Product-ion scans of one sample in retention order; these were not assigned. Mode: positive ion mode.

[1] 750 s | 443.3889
over 70% | 443.3927
10 to 30% | 425.2979	333.8104	316.9107	275.7625	213.1899	206.1968	205.2015	203.1749	189.0052	184.8878	177.1657	169.1280	167.1040	163.1434	162.9076	151.1159	135.1152	129.0899	123.1138	121.1005	115.0769	109.1016	97.1045	95.0851	81.0747
up to 10% | 317.9585	157.1149

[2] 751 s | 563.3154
over 70% | 563.3152
30 to 70% | 403.1878
10 to 30% | 421.2103	354.7957	319.1004	310.3091	205.9900	200.1718	90.9818	83.0848
up to 10% | 561.7344	561.5270	560.3813	494.6724	442.1263	405.1953	404.1968	404.1531	403.1447	394.7386	389.1756	376.7580	337.0840	314.1982	282.2780	184.8889	167.0485	165.9287

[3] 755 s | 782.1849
over 70% | 782.1856
10 to 30% | 373.1000	371.1019	357.0721	356.0706	355.0684	301.0597	299.0616	225.0464
up to 10% | 448.1235	447.1212	446.1212	431.0945	372.1025	360.0256	359.0328	358.0727	302.0611	300.0596	287.0061	286.0041	285.0039	283.0312	282.0506	281.0476	227.0449	223.0656	167.0536

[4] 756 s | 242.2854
over 70% | 242.2867
10 to 30% | 200.0405	189.0583
up to 10% | 214.0894	211.0799	204.1262	201.8989	201.1368	185.8861	180.0350	174.9816	169.0979	162.0543	135.9865	133.9733	117.9673	116.9727	90.9778	90.9454

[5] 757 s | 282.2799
over 70% | 282.2774
30 to 70% | 261.8958
10 to 30% | 277.9098	259.8991	258.8958	256.8859	240.2667	240.2316	238.8779	233.8929	218.8755	215.8922	194.9663	192.8745	157.0830	139.1465	139.1132	95.0835
up to 10% | 277.8891	263.0247	247.2419	243.8892	241.2173	238.7621	235.9100	220.8701	191.1755

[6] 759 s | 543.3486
over 70% | 543.3507	381.2063
30 to 70% | 382.2122
10 to 30% | 325.1418
up to 10% | 499.2738	391.1758	383.2103	369.7848	353.2064	351.1600	339.1898	339.1563	327.1670	325.1810	314.1523	299.1601	299.1241	297.1622	297.1164	283.2828	282.8041	273.1190	269.0794	251.2563	229.0481	219.0962	205.2002	117.9584

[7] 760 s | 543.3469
over 70% | 543.3450	381.2066
30 to 70% | 382.2066
10 to 30% | 353.2076	339.1562	325.1456	284.8127	283.1046	271.1012
up to 10% | 476.2903	431.7411	410.7249	340.1533	310.1572	293.9132	270.1252	267.3296	255.1312	255.1044	254.0054	252.2930	231.1014	213.0903	206.8745	187.1490	184.8876	180.9762	97.0084

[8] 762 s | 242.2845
over 70% | 242.2863
10 to 30% | 233.8972	228.8893	228.0425	214.0651	189.0506	172.0818	169.0618	159.0759	105.0360	90.9781
up to 10% | 238.8806	209.1569	201.0528	200.1228	199.2170	196.9708	144.9557	131.0458

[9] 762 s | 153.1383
over 70% | 153.1404
10 to 30% | 125.0724	111.0805
up to 10% | 133.9291	126.9706	116.9711	109.0764	99.0557

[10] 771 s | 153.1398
over 70% | 153.1385
10 to 30% | 110.0706
up to 10% | 133.9304	124.0865	113.0682	111.0681	109.0141

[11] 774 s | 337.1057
over 70% | 337.1057
up to 10% | 335.1772	335.1434	319.2899	318.0961	308.0911	300.8160	284.0532	252.8563	242.8483	218.8704	217.9825	214.0582	190.9017	169.8874	97.0996	80.9486

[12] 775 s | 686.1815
over 70% | 299.0624
30 to 70% | 686.1791	371.1025	355.0725	225.0444	223.0629
10 to 30% | 429.0887	373.1019	359.0274	357.0651	356.0721	303.0182	301.0603	300.0617	298.0828	297.0825	285.0088	282.0534	281.0491	267.0032	226.0492
up to 10% | 372.0976	287.0124	283.0380	268.9792	265.0204	209.0133	190.9031

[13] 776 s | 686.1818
over 70% | 355.0710	299.0610	225.0439
30 to 70% | 686.1841	371.1021	356.0727	300.0624	223.0637
10 to 30% | 429.0896	373.0806	372.1011	359.0258	357.0656	298.0831	297.0838	286.0078	285.0083	281.0482	267.0030	226.0443	224.0623	209.0124	207.0339
up to 10% | 430.0843	302.0641	283.0312	282.0575	227.0357

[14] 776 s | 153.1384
over 70% | 153.1410
10 to 30% | 135.0561	111.0649	110.0653	95.0628
up to 10% | 125.0848

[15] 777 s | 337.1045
over 70% | 337.1044
10 to 30% | 335.1643
up to 10% | 334.2148	296.3342	222.8896	208.1048	140.9030	80.9457

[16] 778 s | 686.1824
over 70% | 686.1790	371.1012	355.0681	299.0620
30 to 70% | 297.0835	285.0091	281.0479	225.0455	223.0652
10 to 30% | 683.3766	645.2739	476.8417	459.7231	438.3804	433.0821	429.0866	373.0984	372.1012	359.0212	356.0742	300.0577	298.9598	224.0660	207.0256	190.8975	175.1608	170.0377	158.9870

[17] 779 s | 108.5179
over 70% | 99.5113
30 to 70% | 108.5179	97.0096

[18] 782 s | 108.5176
over 70% | 98.0149
30 to 70% | 106.0169	97.0086

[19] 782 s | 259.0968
over 70% | 259.0985
30 to 70% | 229.0491
10 to 30% | 161.0583
up to 10% | 244.0708	243.0156	241.0910	215.0673	214.0520	213.0547	205.0512	203.0743	202.0635	201.0504	200.7867	200.0372	199.0369	193.0470	190.8920	190.1326	190.0535	189.0566	189.0306	175.0796	154.0721	146.0378	140.0527	129.0737	90.9754

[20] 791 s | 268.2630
over 70% | 268.2611
10 to 30% | 226.1099	187.0977	125.1334	111.1189	98.9159
up to 10% | 226.2556	174.0618	160.0835	150.1245	140.1452	140.0393	102.0776

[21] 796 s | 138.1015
over 70% | 138.1040
up to 10% | 117.9609	115.9605	111.0897	98.0980

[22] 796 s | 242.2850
over 70% | 242.2821
10 to 30% | 107.9685
up to 10% | 214.0938	210.0610	201.0491	200.0753	188.0150	185.1092	184.8931	178.9626	172.0862	133.9686	100.1134	97.1002	90.9758

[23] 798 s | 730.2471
over 70% | 429.0876	355.0697
30 to 70% | 445.1198	430.0912	371.1015	359.0251	356.0739	299.0609	285.0121	225.0439
10 to 30% | 730.2471	668.1707	667.1716	600.5107	587.5475	446.1140	431.0884	372.0983	361.0297	357.0747	300.0633	297.0810	283.0300	267.0033	251.0890	223.0636	168.0573	91.0582

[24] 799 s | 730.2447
over 70% | 429.0889	371.1051
30 to 70% | 445.1182	359.0309	355.0734	299.0644	223.0619
10 to 30% | 667.1766	587.5601	447.1425	431.0879	430.0932	429.0367	372.1002	361.0275	360.0327	357.0742	356.0722	337.1040	300.0647	297.0851	286.0049	285.0113	251.0897	226.9640	226.0549	167.0570	90.9749

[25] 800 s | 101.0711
over 70% | 101.0699
10 to 30% | 98.0090

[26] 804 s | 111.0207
over 70% | 106.0153	97.0107
30 to 70% | 100.0135	98.0080	88.0046
10 to 30% | 111.0212	109.0188	107.0115	101.0111
up to 10% | 108.0106	106.0781	93.0440	90.0234	89.0142	89.0006	78.9994

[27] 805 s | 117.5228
over 70% | 75.9264

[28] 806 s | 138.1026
over 70% | 138.1008
up to 10% | 122.0861	96.0635	79.0510

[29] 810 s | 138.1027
over 70% | 138.1007
10 to 30% | 116.9688	97.0884	80.9486
up to 10% | 122.0585	111.0555	110.0630	99.0569	82.0632

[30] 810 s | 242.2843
over 70% | 242.2863
up to 10% | 233.9004	228.8674	200.8978	198.9572	184.9788	161.0821	145.0729	143.9679	134.0370

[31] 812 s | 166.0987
over 70% | 166.0979
30 to 70% | 124.0898
10 to 30% | 149.0780	148.0850	147.9385	139.1481	125.0827
up to 10% | 129.0926	127.0825	84.0415

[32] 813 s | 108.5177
over 70% | 108.5156
30 to 70% | 106.0110	100.5085	99.5091

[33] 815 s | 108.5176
over 70% | 108.0835
30 to 70% | 108.5185

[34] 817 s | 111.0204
over 70% | 106.0146	97.0097
30 to 70% | 109.0160
10 to 30% | 111.0200	107.0111	106.9891	101.0079	100.0126	98.0094	89.0001	88.0051	79.0009
up to 10% | 109.1461	108.9993	105.1091	82.0645

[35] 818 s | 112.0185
over 70% | 106.0161	97.0102
30 to 70% | 98.0075
10 to 30% | 108.0098	107.0142	101.0137	100.0131	89.0012	88.0052
up to 10% | 112.0175	107.9143	106.1087	102.9583	99.0056

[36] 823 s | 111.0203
over 70% | 97.0112
30 to 70% | 106.0153
10 to 30% | 109.0202	107.0135	98.0177	98.0065	97.9911	88.0047
up to 10% | 111.0218	99.9695	97.0991

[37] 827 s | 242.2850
over 70% | 242.2831
up to 10% | 240.2371	215.1362	200.0936	198.8427	197.9852	196.9735	189.0541	186.0312	178.9540	158.0793	152.9807	148.0739	133.9686	133.0741	130.1376	114.9599	112.1098	106.9475

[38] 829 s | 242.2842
over 70% | 242.2863
10 to 30% | 107.9654
up to 10% | 227.0965	224.1596	207.8773	189.0521	184.8859	174.1255	167.1204	134.9665	116.9711	99.1165	85.0998	81.0430

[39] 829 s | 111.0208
over 70% | 97.0096
10 to 30% | 107.0126	106.0136	88.0066
up to 10% | 111.0214	109.0180	101.9492	101.0127	98.0084

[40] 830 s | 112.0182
over 70% | 106.0156	97.0092
30 to 70% | 98.0069	88.0054
10 to 30% | 110.0174	109.0143	100.0128
up to 10% | 97.0627

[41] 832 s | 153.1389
over 70% | 153.1364
10 to 30% | 84.0824
up to 10% | 137.1022	123.0817	112.0762	111.0905	111.0665	111.0541	110.1020	110.0750

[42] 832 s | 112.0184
over 70% | 97.0092
30 to 70% | 109.0189	106.0159
10 to 30% | 112.0189	107.0124	101.0133	100.0145	98.0054	89.0009	88.0044	79.0018

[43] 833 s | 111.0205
over 70% | 97.0104
30 to 70% | 106.0161	88.0064
10 to 30% | 107.0126	100.0116	98.0028
up to 10% | 111.0210	100.9482	94.0684	88.0850

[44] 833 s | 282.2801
over 70% | 282.2774
10 to 30% | 279.9050	241.2762	240.2645	239.8809	172.0408	109.1031
up to 10% | 280.2653	261.8915	258.9292	233.9120	224.2434	223.1035	221.2263	210.8828	196.0939	165.1647	146.9336	139.9212	139.1498	128.1418	115.9652	110.0994	98.9236	97.0988	90.9791	82.9447	81.0386

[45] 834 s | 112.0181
over 70% | 98.0073	97.0114
30 to 70% | 107.0097	106.0167	101.0085	88.0046
10 to 30% | 112.0152	109.0190	102.9500	100.0053	99.9029	97.9002	78.9979

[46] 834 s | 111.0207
over 70% | 97.0100
30 to 70% | 109.0189	107.0114	106.0165
10 to 30% | 111.0204	88.0058	78.9963	74.9820
up to 10% | 98.0067	89.0003

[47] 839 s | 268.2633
over 70% | 268.2657
10 to 30% | 226.2486	213.1191	182.8670	180.1328	141.1625	101.0679	97.1013	81.0720
up to 10% | 252.1419	251.1219	243.0612	224.0441	222.0021	209.2115	199.1129	123.0399	113.1311	112.0611

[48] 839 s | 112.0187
over 70% | 109.0202	106.0161	97.0102
30 to 70% | 107.0098	101.0149	98.0074	89.0042
10 to 30% | 110.0766	110.0192	101.9477	88.0058	86.0600	82.0549	78.9993

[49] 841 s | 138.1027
over 70% | 138.0999
10 to 30% | 80.9485
up to 10% | 123.0926	121.0765	115.9659	100.9794	99.0912

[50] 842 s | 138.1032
over 70% | 122.0616
30 to 70% | 122.0824	115.9618	97.0750

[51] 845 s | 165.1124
over 70% | 165.1108
30 to 70% | 148.0876	125.0814	124.0908
10 to 30% | 149.0680	148.0505	138.0644	106.0659	80.9459
up to 10% | 140.9911	137.1012	121.0754	120.0786	119.9732

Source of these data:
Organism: Citrus sinensis
Instrument: maXis 4G
Preparation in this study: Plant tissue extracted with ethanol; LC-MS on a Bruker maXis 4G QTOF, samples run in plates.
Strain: Valencia
Material: Roots
Genotype: rootstock: Swingle
Health: Sick
Hlb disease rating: 4
Study: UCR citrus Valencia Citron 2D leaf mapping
